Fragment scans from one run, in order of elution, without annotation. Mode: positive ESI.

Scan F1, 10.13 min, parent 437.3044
56.902 = 6%
111.943 = 6%
135.060 = 7%
145.101 = 6%
158.935 = 7%
158.963 = 6%
159.007 = 100%
160.009 = 9%
184.885 = 6%
195.070 = 6%
208.202 = 9%
329.319 = 5%
368.958 = 5%
374.673 = 6%
395.338 = 6%
434.393 = 39%
435.402 = 25%
437.303 = 40%

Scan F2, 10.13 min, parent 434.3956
127.108 = 8%
159.007 = 85%
160.018 = 9%
202.900 = 10%
217.206 = 10%
239.267 = 7%
315.281 = 8%
320.861 = 7%
339.266 = 16%
376.243 = 8%
378.702 = 10%
388.294 = 7%
403.229 = 8%
412.230 = 21%
422.089 = 7%
430.918 = 10%
431.286 = 8%
434.396 = 100%

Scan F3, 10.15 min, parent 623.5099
153.128 = 3%
226.948 = 3%
305.234 = 3%
313.277 = 3%
313.309 = 3%
314.278 = 3%
367.141 = 3%
367.222 = 4%
398.273 = 3%
425.305 = 3%
584.507 = 4%
606.501 = 3%
609.475 = 3%
619.478 = 3%
620.408 = 4%
621.448 = 4%
621.828 = 3%
623.513 = 100%

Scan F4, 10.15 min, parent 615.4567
105.067 = 5%
159.006 = 5%
165.130 = 6%
190.099 = 6%
287.190 = 6%
301.203 = 6%
333.210 = 9%
339.193 = 9%
340.222 = 6%
358.205 = 9%
373.142 = 7%
424.891 = 6%
476.409 = 6%
584.504 = 6%
586.467 = 10%
612.433 = 7%
613.449 = 26%
615.460 = 100%

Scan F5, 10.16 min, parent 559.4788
95.090 = 4%
106.026 = 4%
119.087 = 5%
135.056 = 4%
135.123 = 6%
157.097 = 4%
274.233 = 5%
275.200 = 5%
293.188 = 4%
366.234 = 5%
424.317 = 5%
473.351 = 5%
521.855 = 6%
522.583 = 5%
527.458 = 4%
557.309 = 5%
557.459 = 6%
559.481 = 100%

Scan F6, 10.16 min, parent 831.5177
301.089 = 10%
337.175 = 7%
373.116 = 9%
494.557 = 7%
497.310 = 27%
569.326 = 8%
570.329 = 7%
623.368 = 9%
637.383 = 7%
697.484 = 9%
703.438 = 16%
761.479 = 9%
785.481 = 34%
786.487 = 14%
787.494 = 14%
828.623 = 8%
829.489 = 7%
831.519 = 100%

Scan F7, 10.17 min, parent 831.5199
239.240 = 2%
281.191 = 2%
315.106 = 2%
373.112 = 2%
497.310 = 10%
498.320 = 4%
569.332 = 6%
623.409 = 2%
663.412 = 2%
703.436 = 5%
744.481 = 2%
762.500 = 2%
785.483 = 19%
786.485 = 10%
813.509 = 4%
814.520 = 4%
828.564 = 2%
831.525 = 100%

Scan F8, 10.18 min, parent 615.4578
103.075 = 6%
138.089 = 5%
283.211 = 5%
297.182 = 9%
315.190 = 6%
333.208 = 13%
339.194 = 6%
355.193 = 6%
378.289 = 5%
401.294 = 5%
404.350 = 6%
434.903 = 6%
547.449 = 5%
601.474 = 6%
612.413 = 5%
613.447 = 27%
613.553 = 6%
615.457 = 100%

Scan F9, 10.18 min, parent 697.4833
139.031 = 5%
143.087 = 5%
155.093 = 5%
156.962 = 5%
226.957 = 6%
309.285 = 5%
311.287 = 5%
357.199 = 6%
402.267 = 5%
405.295 = 5%
614.564 = 5%
630.464 = 12%
666.539 = 7%
693.438 = 6%
693.548 = 5%
694.512 = 5%
694.542 = 8%
697.487 = 100%

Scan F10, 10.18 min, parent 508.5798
129.836 = 4%
142.938 = 4%
158.966 = 5%
159.009 = 4%
160.105 = 4%
242.288 = 4%
270.306 = 5%
300.172 = 4%
340.112 = 4%
352.838 = 4%
392.318 = 4%
444.808 = 5%
486.304 = 6%
492.549 = 4%
505.302 = 6%
506.342 = 4%
506.457 = 4%
508.582 = 100%

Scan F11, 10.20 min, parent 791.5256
313.273 = 9%
314.274 = 5%
475.324 = 2%
491.259 = 9%
492.263 = 2%
496.297 = 3%
497.308 = 17%
498.311 = 4%
535.288 = 3%
536.284 = 4%
543.290 = 4%
611.465 = 4%
629.478 = 4%
787.508 = 3%
788.517 = 2%
788.621 = 4%
789.509 = 10%
791.527 = 100%

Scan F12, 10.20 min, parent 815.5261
201.077 = 10%
203.056 = 9%
226.952 = 9%
269.072 = 8%
293.065 = 8%
333.251 = 8%
402.685 = 9%
475.320 = 11%
497.309 = 21%
498.305 = 10%
513.319 = 8%
559.283 = 20%
680.494 = 8%
702.908 = 8%
802.932 = 9%
811.555 = 11%
813.540 = 9%
815.525 = 100%

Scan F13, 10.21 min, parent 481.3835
197.113 = 5%
228.231 = 4%
270.317 = 5%
288.994 = 5%
378.416 = 4%
398.411 = 5%
430.398 = 5%
444.308 = 4%
478.361 = 5%
478.437 = 6%
479.406 = 4%
479.532 = 5%
481.387 = 100%

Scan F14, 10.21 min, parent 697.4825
105.034 = 11%
137.096 = 12%
137.131 = 10%
171.137 = 9%
173.132 = 10%
226.950 = 10%
268.061 = 9%
290.329 = 11%
293.167 = 9%
294.939 = 10%
372.062 = 10%
380.234 = 11%
383.127 = 9%
624.914 = 9%
694.470 = 14%
694.583 = 12%
695.600 = 10%
697.484 = 100%

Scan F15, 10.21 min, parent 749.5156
173.131 = 24%
241.193 = 20%
247.220 = 15%
259.206 = 27%
275.197 = 24%
313.271 = 81%
349.237 = 15%
493.283 = 19%
571.465 = 15%
587.462 = 30%
589.479 = 100%
590.482 = 56%
601.478 = 17%
711.382 = 25%
715.515 = 16%
716.503 = 22%
733.524 = 15%
749.516 = 60%

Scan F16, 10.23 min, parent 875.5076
259.075 = 16%
299.069 = 34%
337.170 = 24%
497.309 = 16%
537.300 = 23%
551.289 = 16%
555.259 = 16%
573.267 = 16%
681.416 = 28%
683.419 = 15%
761.487 = 22%
789.507 = 17%
807.517 = 100%
808.526 = 62%
809.535 = 17%
810.545 = 15%
829.506 = 53%
830.494 = 29%

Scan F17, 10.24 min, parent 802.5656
149.135 = 9%
313.268 = 10%
314.273 = 11%
373.105 = 11%
413.269 = 11%
425.186 = 11%
497.307 = 39%
519.366 = 11%
569.332 = 11%
639.407 = 10%
679.441 = 9%
680.408 = 8%
681.417 = 100%
682.422 = 15%
709.438 = 8%
721.450 = 29%
761.475 = 79%
789.511 = 12%

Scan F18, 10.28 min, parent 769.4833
121.100 = 4%
226.950 = 13%
307.227 = 6%
313.274 = 6%
335.260 = 5%
349.235 = 5%
430.916 = 7%
491.262 = 36%
498.896 = 6%
519.290 = 9%
547.438 = 5%
558.462 = 10%
587.475 = 5%
605.492 = 5%
732.506 = 4%
767.479 = 8%
767.603 = 4%
769.485 = 100%

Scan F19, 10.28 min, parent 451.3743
144.079 = 9%
174.071 = 10%
184.891 = 6%
288.720 = 10%
301.175 = 5%
306.107 = 8%
349.308 = 6%
375.356 = 5%
395.248 = 5%
413.218 = 5%
413.263 = 15%
414.268 = 6%
449.302 = 5%
449.353 = 6%
451.373 = 100%

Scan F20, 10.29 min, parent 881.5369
116.053 = 10%
184.069 = 10%
195.123 = 10%
200.952 = 25%
226.953 = 19%
441.197 = 16%
451.375 = 100%
452.380 = 44%
453.382 = 12%
495.298 = 14%
496.580 = 11%
713.386 = 18%
796.820 = 10%
815.530 = 31%
837.526 = 16%
877.630 = 14%
878.652 = 13%
881.539 = 30%

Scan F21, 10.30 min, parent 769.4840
185.045 = 2%
226.948 = 4%
243.086 = 1%
307.229 = 1%
313.274 = 3%
362.924 = 1%
491.260 = 10%
492.270 = 3%
493.267 = 2%
519.293 = 6%
521.307 = 2%
587.464 = 1%
605.459 = 2%
606.481 = 1%
765.507 = 2%
766.521 = 2%
767.490 = 3%
769.486 = 100%

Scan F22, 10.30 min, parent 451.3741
129.043 = 5%
313.178 = 5%
349.316 = 4%
350.318 = 4%
392.194 = 4%
411.136 = 4%
413.262 = 12%
451.377 = 100%

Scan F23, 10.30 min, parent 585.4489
149.137 = 36%
157.069 = 36%
157.102 = 34%
188.155 = 41%
190.170 = 37%
235.196 = 35%
239.233 = 34%
259.203 = 70%
309.168 = 34%
323.257 = 51%
337.262 = 57%
395.298 = 39%
451.417 = 39%
520.995 = 35%
565.461 = 39%
567.436 = 45%
582.406 = 50%
582.906 = 100%

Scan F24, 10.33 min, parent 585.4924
97.090 = 6%
119.082 = 8%
131.072 = 7%
136.117 = 6%
147.081 = 7%
175.149 = 6%
184.893 = 7%
197.127 = 6%
232.187 = 6%
240.241 = 6%
277.157 = 7%
335.255 = 8%
448.353 = 8%
582.402 = 22%
582.901 = 7%
583.423 = 14%
583.472 = 7%
585.493 = 100%

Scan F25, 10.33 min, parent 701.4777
131.081 = 5%
158.963 = 5%
226.949 = 18%
229.065 = 6%
294.935 = 5%
330.230 = 5%
339.191 = 6%
365.221 = 5%
409.129 = 5%
430.915 = 15%
436.272 = 5%
496.481 = 5%
498.896 = 7%
558.438 = 5%
635.414 = 5%
655.470 = 5%
660.298 = 5%
701.479 = 100%

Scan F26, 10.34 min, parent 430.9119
109.101 = 8%
155.993 = 7%
158.960 = 7%
165.068 = 10%
226.951 = 100%
227.944 = 15%
233.006 = 8%
293.256 = 11%
294.942 = 8%
333.202 = 7%
343.157 = 8%
389.196 = 9%
413.230 = 9%
428.294 = 5%
429.254 = 9%

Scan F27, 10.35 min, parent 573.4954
109.105 = 2%
145.101 = 2%
151.115 = 2%
166.085 = 2%
169.101 = 3%
173.132 = 2%
177.094 = 2%
183.084 = 2%
220.932 = 2%
231.142 = 2%
299.198 = 3%
300.208 = 2%
317.207 = 4%
327.217 = 2%
359.052 = 2%
506.434 = 2%
571.429 = 2%
573.495 = 100%

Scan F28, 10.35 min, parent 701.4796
158.960 = 14%
207.032 = 6%
226.949 = 17%
279.235 = 6%
284.290 = 5%
296.294 = 6%
299.275 = 5%
303.137 = 5%
313.199 = 5%
362.930 = 6%
379.185 = 8%
430.911 = 20%
524.498 = 5%
542.516 = 6%
635.432 = 11%
636.430 = 7%
699.415 = 6%
701.477 = 100%

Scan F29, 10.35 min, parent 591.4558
110.068 = 8%
147.107 = 10%
252.873 = 13%
285.896 = 8%
317.210 = 8%
321.863 = 9%
331.290 = 8%
333.203 = 11%
335.215 = 11%
438.941 = 9%
521.327 = 8%
523.331 = 12%
558.447 = 8%
570.473 = 8%
576.419 = 11%
576.459 = 15%
589.441 = 71%
591.460 = 100%

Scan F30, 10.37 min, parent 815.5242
250.180 = 4%
257.246 = 6%
291.181 = 4%
339.198 = 4%
383.201 = 4%
444.266 = 4%
497.308 = 14%
498.311 = 9%
508.581 = 5%
517.277 = 4%
559.278 = 5%
656.377 = 4%
667.443 = 4%
744.469 = 5%
779.286 = 4%
812.535 = 7%
813.518 = 28%
815.525 = 100%

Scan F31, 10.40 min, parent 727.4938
226.951 = 2%
229.069 = 1%
285.244 = 1%
300.890 = 1%
394.377 = 1%
523.343 = 1%
525.388 = 1%
529.438 = 1%
587.585 = 1%
592.823 = 1%
605.279 = 1%
633.410 = 1%
661.504 = 2%
664.222 = 1%
668.468 = 1%
725.451 = 3%
725.520 = 3%
727.495 = 100%

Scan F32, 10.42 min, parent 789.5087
161.075 = 4%
226.950 = 4%
313.276 = 17%
452.365 = 5%
475.328 = 6%
496.433 = 4%
497.309 = 16%
498.307 = 10%
515.889 = 4%
533.266 = 6%
611.476 = 5%
627.456 = 5%
629.475 = 6%
630.491 = 4%
719.470 = 9%
786.539 = 6%
787.567 = 6%
789.512 = 100%

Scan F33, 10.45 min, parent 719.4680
183.177 = 2%
226.949 = 3%
243.081 = 1%
257.210 = 2%
335.255 = 2%
362.926 = 2%
441.246 = 11%
442.251 = 2%
495.567 = 1%
519.292 = 5%
520.299 = 3%
716.472 = 2%
716.520 = 2%
716.806 = 1%
717.125 = 2%
717.446 = 1%
717.538 = 2%
719.471 = 100%

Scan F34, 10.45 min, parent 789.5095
313.276 = 11%
314.273 = 6%
315.200 = 9%
316.204 = 5%
335.248 = 5%
457.320 = 5%
497.309 = 26%
498.316 = 11%
522.606 = 6%
533.271 = 8%
534.275 = 7%
629.478 = 5%
718.507 = 5%
719.473 = 31%
720.471 = 15%
741.448 = 5%
787.560 = 7%
789.514 = 100%

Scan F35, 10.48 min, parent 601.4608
139.111 = 8%
148.106 = 8%
150.107 = 8%
157.104 = 8%
164.083 = 10%
213.172 = 9%
226.952 = 18%
227.967 = 10%
259.916 = 8%
277.280 = 7%
285.242 = 8%
343.221 = 12%
366.163 = 8%
430.923 = 8%
495.326 = 10%
599.514 = 100%
599.864 = 8%
601.466 = 63%

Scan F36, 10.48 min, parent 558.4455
135.116 = 7%
137.134 = 7%
143.085 = 7%
158.091 = 7%
179.108 = 7%
216.922 = 13%
257.269 = 7%
264.097 = 7%
281.093 = 11%
299.207 = 8%
304.209 = 8%
350.263 = 7%
472.282 = 8%
555.338 = 13%
556.416 = 7%
556.462 = 7%
556.542 = 8%
558.443 = 100%

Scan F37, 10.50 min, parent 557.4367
133.099 = 1%
194.048 = 1%
215.187 = 1%
226.950 = 2%
279.194 = 1%
280.197 = 1%
306.211 = 1%
362.921 = 1%
421.901 = 1%
430.918 = 1%
444.371 = 1%
518.477 = 1%
554.385 = 1%
555.337 = 2%
555.397 = 1%
555.427 = 1%
555.859 = 1%
557.438 = 100%

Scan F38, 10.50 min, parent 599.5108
133.101 = 4%
150.065 = 8%
158.965 = 6%
163.057 = 4%
208.167 = 5%
216.069 = 4%
294.942 = 4%
296.880 = 3%
330.302 = 5%
342.248 = 3%
362.931 = 3%
404.316 = 5%
439.360 = 4%
536.491 = 4%
536.763 = 4%
544.464 = 4%
561.509 = 4%
599.510 = 100%

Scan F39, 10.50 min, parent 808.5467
158.016 = 11%
158.965 = 18%
226.949 = 31%
247.138 = 12%
313.277 = 14%
329.250 = 13%
348.286 = 15%
365.191 = 11%
445.521 = 12%
569.324 = 18%
570.335 = 11%
667.430 = 18%
680.435 = 15%
682.413 = 11%
721.452 = 17%
790.526 = 13%
804.532 = 12%
808.547 = 100%

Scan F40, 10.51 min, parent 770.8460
127.041 = 33%
158.965 = 81%
226.950 = 94%
269.203 = 33%
313.272 = 50%
325.207 = 35%
331.254 = 38%
430.910 = 67%
432.791 = 32%
491.264 = 53%
498.899 = 100%
519.282 = 63%
566.891 = 43%
570.801 = 35%
587.455 = 48%
632.489 = 36%
634.873 = 48%
768.535 = 43%

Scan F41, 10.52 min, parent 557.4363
117.071 = 4%
128.066 = 4%
142.944 = 4%
166.046 = 4%
185.134 = 4%
214.175 = 4%
262.189 = 4%
279.196 = 7%
280.199 = 6%
335.221 = 5%
444.996 = 7%
472.264 = 5%
490.292 = 5%
528.097 = 5%
540.514 = 4%
555.296 = 5%
555.695 = 5%
557.437 = 100%

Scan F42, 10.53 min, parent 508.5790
142.940 = 7%
159.966 = 3%
208.213 = 3%
221.228 = 3%
226.949 = 3%
230.198 = 2%
243.152 = 3%
262.253 = 3%
276.279 = 3%
279.761 = 3%
306.901 = 2%
387.204 = 3%
447.375 = 3%
457.868 = 3%
491.421 = 4%
494.461 = 2%
505.543 = 3%
508.579 = 100%

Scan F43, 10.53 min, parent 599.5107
133.067 = 8%
150.066 = 13%
197.127 = 7%
269.219 = 7%
279.191 = 8%
299.194 = 8%
316.264 = 7%
321.256 = 9%
362.275 = 8%
374.299 = 9%
404.380 = 7%
405.317 = 11%
406.326 = 10%
434.322 = 17%
532.460 = 8%
575.709 = 7%
597.596 = 15%
599.511 = 100%

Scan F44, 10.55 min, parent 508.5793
142.945 = 7%
239.132 = 5%
242.284 = 4%
242.306 = 4%
256.277 = 4%
267.286 = 3%
283.167 = 3%
284.303 = 4%
322.128 = 3%
333.166 = 3%
341.346 = 3%
388.408 = 3%
436.314 = 4%
491.434 = 6%
492.430 = 3%
505.351 = 5%
506.363 = 3%
508.581 = 100%

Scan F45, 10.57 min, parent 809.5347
146.122 = 8%
181.048 = 9%
185.044 = 8%
301.088 = 8%
302.098 = 10%
315.114 = 8%
425.219 = 12%
497.306 = 24%
498.316 = 13%
569.335 = 23%
570.331 = 9%
625.395 = 7%
721.447 = 37%
722.452 = 17%
723.451 = 8%
791.515 = 13%
807.516 = 11%
809.539 = 100%

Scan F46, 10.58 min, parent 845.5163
226.950 = 16%
301.978 = 8%
304.230 = 10%
362.936 = 8%
399.257 = 8%
407.292 = 8%
430.915 = 8%
471.111 = 10%
495.277 = 8%
533.303 = 9%
584.348 = 9%
803.509 = 8%
807.520 = 8%
815.338 = 9%
841.431 = 8%
842.609 = 11%
843.521 = 11%
845.521 = 100%

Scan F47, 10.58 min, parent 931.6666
226.946 = 8%
232.920 = 8%
430.913 = 10%
437.143 = 10%
487.349 = 8%
553.423 = 10%
642.521 = 8%
660.515 = 9%
688.525 = 8%
703.622 = 9%
741.578 = 14%
748.380 = 10%
798.788 = 12%
842.320 = 9%
867.647 = 8%
869.095 = 9%
929.614 = 8%
931.667 = 100%

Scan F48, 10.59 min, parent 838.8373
158.974 = 6%
201.093 = 6%
226.952 = 12%
294.946 = 10%
299.072 = 9%
340.230 = 6%
491.262 = 10%
519.294 = 12%
566.875 = 8%
625.402 = 6%
702.863 = 13%
769.487 = 100%
770.490 = 51%
771.494 = 15%
772.476 = 6%
772.526 = 6%
791.464 = 8%
835.564 = 13%

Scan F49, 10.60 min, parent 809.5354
181.049 = 9%
201.037 = 11%
313.278 = 9%
371.174 = 9%
373.107 = 17%
385.188 = 10%
497.307 = 22%
569.326 = 16%
625.396 = 10%
626.394 = 12%
681.456 = 10%
712.441 = 9%
721.452 = 33%
722.453 = 9%
791.526 = 19%
806.561 = 9%
807.523 = 18%
809.540 = 100%

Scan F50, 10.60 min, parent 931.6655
158.961 = 7%
226.953 = 12%
243.949 = 6%
252.879 = 7%
293.206 = 4%
362.918 = 4%
494.578 = 4%
502.368 = 4%
504.845 = 4%
509.720 = 5%
645.406 = 4%
756.620 = 4%
762.798 = 4%
798.508 = 4%
863.327 = 4%
911.673 = 4%
929.668 = 8%
931.672 = 100%

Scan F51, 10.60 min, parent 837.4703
226.953 = 6%
315.105 = 5%
430.913 = 6%
491.258 = 15%
497.309 = 10%
498.313 = 6%
519.292 = 5%
520.296 = 5%
745.458 = 9%
746.461 = 5%
769.488 = 100%
769.589 = 6%
770.488 = 37%
771.492 = 12%
772.505 = 7%
833.564 = 10%
834.541 = 9%
835.560 = 9%

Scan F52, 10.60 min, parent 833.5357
315.099 = 6%
407.165 = 7%
443.173 = 6%
491.258 = 16%
497.314 = 16%
498.319 = 8%
519.301 = 6%
663.411 = 13%
667.409 = 6%
745.453 = 16%
746.449 = 12%
747.465 = 6%
748.479 = 6%
769.489 = 100%
770.494 = 21%
831.515 = 7%
831.663 = 7%
833.537 = 34%

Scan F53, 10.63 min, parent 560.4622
142.938 = 9%
185.129 = 7%
212.124 = 6%
217.119 = 10%
243.983 = 7%
275.189 = 8%
283.228 = 8%
354.895 = 7%
411.335 = 7%
435.247 = 7%
444.514 = 8%
508.278 = 9%
523.285 = 18%
534.259 = 6%
535.309 = 10%
558.449 = 46%
558.575 = 7%
560.463 = 100%

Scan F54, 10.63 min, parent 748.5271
116.143 = 9%
158.966 = 8%
307.228 = 11%
335.252 = 10%
335.277 = 10%
494.567 = 13%
519.292 = 9%
572.568 = 8%
585.471 = 8%
612.469 = 9%
709.381 = 39%
711.385 = 13%
712.389 = 9%
731.145 = 8%
745.491 = 13%
746.472 = 10%
746.519 = 12%
748.535 = 100%

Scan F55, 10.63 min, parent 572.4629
159.116 = 9%
181.100 = 9%
298.144 = 9%
301.177 = 10%
303.228 = 10%
379.183 = 9%
446.396 = 9%
540.848 = 9%
551.711 = 11%
552.529 = 12%
569.389 = 32%
569.436 = 12%
569.483 = 12%
570.380 = 24%
570.458 = 13%
570.550 = 13%
570.598 = 10%
572.462 = 100%

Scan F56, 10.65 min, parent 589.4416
144.950 = 7%
163.077 = 7%
164.920 = 21%
184.891 = 13%
196.005 = 8%
210.936 = 8%
235.150 = 7%
312.101 = 7%
313.275 = 14%
503.226 = 7%
511.280 = 17%
522.448 = 10%
556.399 = 9%
568.467 = 9%
586.441 = 10%
587.429 = 18%
587.503 = 19%
589.440 = 100%

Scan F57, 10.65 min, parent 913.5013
299.067 = 5%
342.929 = 4%
347.189 = 5%
395.821 = 4%
507.498 = 4%
543.292 = 24%
543.539 = 5%
544.296 = 9%
545.294 = 5%
845.515 = 100%
846.522 = 52%
847.518 = 25%
848.528 = 4%
849.528 = 4%
867.496 = 11%
868.499 = 4%
910.635 = 5%
913.500 = 4%

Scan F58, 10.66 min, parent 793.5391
232.906 = 9%
248.112 = 6%
252.894 = 7%
315.288 = 8%
319.223 = 9%
373.114 = 6%
384.253 = 6%
472.303 = 6%
494.572 = 6%
497.303 = 15%
501.287 = 6%
661.803 = 6%
726.516 = 8%
789.510 = 6%
790.544 = 8%
791.574 = 8%
791.665 = 10%
793.538 = 100%

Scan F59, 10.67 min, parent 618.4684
164.921 = 11%
205.080 = 4%
221.116 = 4%
228.156 = 4%
320.263 = 5%
337.260 = 4%
369.261 = 4%
390.290 = 6%
392.280 = 8%
406.292 = 6%
450.320 = 8%
490.353 = 5%
502.395 = 4%
518.340 = 4%
539.474 = 4%
615.461 = 26%
616.464 = 24%
618.470 = 100%

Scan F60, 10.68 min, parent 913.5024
299.073 = 5%
347.197 = 11%
348.306 = 5%
494.570 = 5%
522.591 = 5%
543.293 = 28%
544.298 = 10%
583.304 = 7%
845.516 = 100%
845.643 = 6%
846.520 = 43%
847.524 = 8%
848.527 = 8%
867.492 = 5%
909.659 = 5%
910.490 = 6%
911.574 = 7%
911.628 = 9%

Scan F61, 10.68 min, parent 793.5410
137.103 = 5%
152.081 = 5%
164.920 = 8%
227.153 = 5%
238.221 = 5%
252.871 = 5%
304.911 = 5%
311.145 = 5%
314.277 = 6%
319.228 = 5%
380.843 = 5%
497.306 = 18%
498.313 = 5%
537.294 = 12%
585.719 = 5%
592.829 = 5%
791.524 = 12%
793.544 = 100%

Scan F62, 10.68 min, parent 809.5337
195.104 = 11%
226.949 = 10%
239.236 = 10%
287.119 = 10%
313.273 = 11%
316.197 = 10%
333.199 = 10%
358.366 = 10%
378.919 = 10%
497.308 = 30%
501.385 = 12%
607.432 = 10%
681.416 = 100%
682.421 = 44%
683.417 = 11%
806.552 = 14%
807.521 = 24%
809.533 = 78%

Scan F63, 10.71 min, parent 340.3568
207.133 = 7%
220.179 = 10%
301.207 = 9%
303.304 = 6%
338.287 = 6%
338.344 = 6%
340.357 = 100%

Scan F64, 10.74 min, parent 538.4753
123.082 = 5%
250.259 = 5%
252.269 = 23%
253.266 = 7%
264.268 = 92%
265.274 = 10%
282.279 = 8%
393.967 = 6%
404.966 = 6%
458.432 = 6%
459.441 = 6%
470.437 = 12%
489.448 = 9%
502.465 = 8%
503.463 = 10%
520.473 = 100%
521.473 = 34%
536.612 = 25%

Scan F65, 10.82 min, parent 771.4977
158.964 = 5%
226.949 = 16%
313.279 = 3%
362.929 = 4%
430.917 = 6%
491.257 = 3%
493.280 = 7%
498.897 = 11%
499.900 = 3%
519.296 = 6%
521.308 = 3%
566.890 = 4%
590.490 = 5%
702.868 = 4%
768.548 = 3%
768.602 = 3%
769.487 = 18%
771.503 = 100%

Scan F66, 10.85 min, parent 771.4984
158.966 = 4%
226.950 = 17%
263.130 = 4%
313.281 = 4%
362.926 = 11%
430.916 = 12%
491.264 = 5%
493.278 = 5%
498.899 = 13%
566.892 = 7%
589.484 = 11%
612.568 = 4%
634.875 = 9%
702.858 = 4%
768.533 = 9%
768.654 = 4%
769.492 = 13%
771.502 = 100%

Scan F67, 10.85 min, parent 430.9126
90.973 = 7%
151.155 = 8%
158.964 = 8%
161.025 = 10%
226.952 = 100%
227.957 = 12%
281.195 = 7%
311.294 = 8%
320.851 = 18%
363.333 = 10%
373.216 = 7%
384.953 = 8%
410.393 = 12%
428.234 = 9%
428.415 = 8%
429.324 = 9%

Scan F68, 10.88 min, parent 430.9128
158.964 = 14%
202.162 = 9%
226.063 = 9%
226.952 = 100%
227.075 = 9%
228.963 = 11%
252.873 = 8%
295.939 = 8%
331.143 = 9%
333.360 = 10%
333.745 = 8%
369.220 = 10%
393.367 = 8%
410.388 = 8%
428.234 = 11%
429.161 = 8%
429.202 = 8%
429.319 = 11%

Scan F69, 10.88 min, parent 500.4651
109.102 = 11%
124.080 = 12%
185.894 = 11%
217.095 = 11%
226.952 = 100%
238.253 = 21%
244.224 = 18%
294.941 = 10%
320.857 = 10%
430.920 = 11%
434.455 = 10%
452.474 = 9%
464.449 = 13%
482.461 = 39%
483.455 = 20%
484.461 = 13%
496.570 = 10%
500.468 = 42%

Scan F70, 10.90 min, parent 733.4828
158.963 = 10%
194.201 = 8%
226.952 = 9%
229.216 = 10%
232.904 = 10%
252.275 = 9%
428.995 = 8%
430.913 = 17%
445.354 = 9%
453.256 = 8%
469.285 = 28%
494.568 = 12%
506.269 = 10%
654.528 = 8%
666.467 = 11%
731.422 = 22%
731.562 = 8%
733.485 = 100%

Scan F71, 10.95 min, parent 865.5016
184.888 = 5%
226.953 = 8%
259.073 = 5%
261.091 = 4%
390.258 = 4%
494.574 = 6%
519.293 = 25%
520.297 = 11%
559.320 = 5%
732.525 = 4%
797.517 = 100%
797.608 = 4%
798.523 = 55%
799.525 = 20%
801.525 = 4%
819.485 = 6%
820.494 = 6%
863.502 = 4%

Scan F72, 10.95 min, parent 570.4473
142.936 = 3%
152.029 = 3%
154.033 = 3%
180.062 = 4%
209.212 = 3%
268.958 = 3%
318.244 = 3%
364.940 = 4%
419.236 = 4%
531.548 = 3%
550.537 = 3%
559.098 = 3%
566.232 = 4%
567.406 = 3%
567.464 = 4%
568.439 = 6%
568.574 = 4%
570.450 = 100%

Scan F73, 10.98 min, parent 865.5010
226.952 = 4%
227.948 = 4%
232.145 = 5%
250.892 = 4%
272.074 = 4%
291.198 = 4%
299.072 = 8%
386.864 = 4%
401.277 = 4%
519.294 = 20%
520.291 = 7%
598.476 = 4%
797.517 = 100%
798.521 = 30%
799.530 = 6%
820.494 = 7%
861.672 = 5%
863.599 = 4%

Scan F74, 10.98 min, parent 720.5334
152.036 = 8%
165.099 = 9%
226.951 = 8%
230.247 = 7%
247.906 = 8%
278.208 = 7%
377.178 = 7%
402.155 = 7%
408.228 = 8%
593.282 = 7%
699.559 = 7%
707.695 = 8%
716.775 = 9%
717.457 = 9%
717.795 = 10%
718.512 = 9%
718.816 = 23%
720.539 = 100%

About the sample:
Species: Cyanobacteria
Acquired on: maXis
Preparation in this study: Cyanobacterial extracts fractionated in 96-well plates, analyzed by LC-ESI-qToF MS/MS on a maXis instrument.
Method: LC-ESI-qToF MS/MS, maXis
Project: Cyanobacteria
Repository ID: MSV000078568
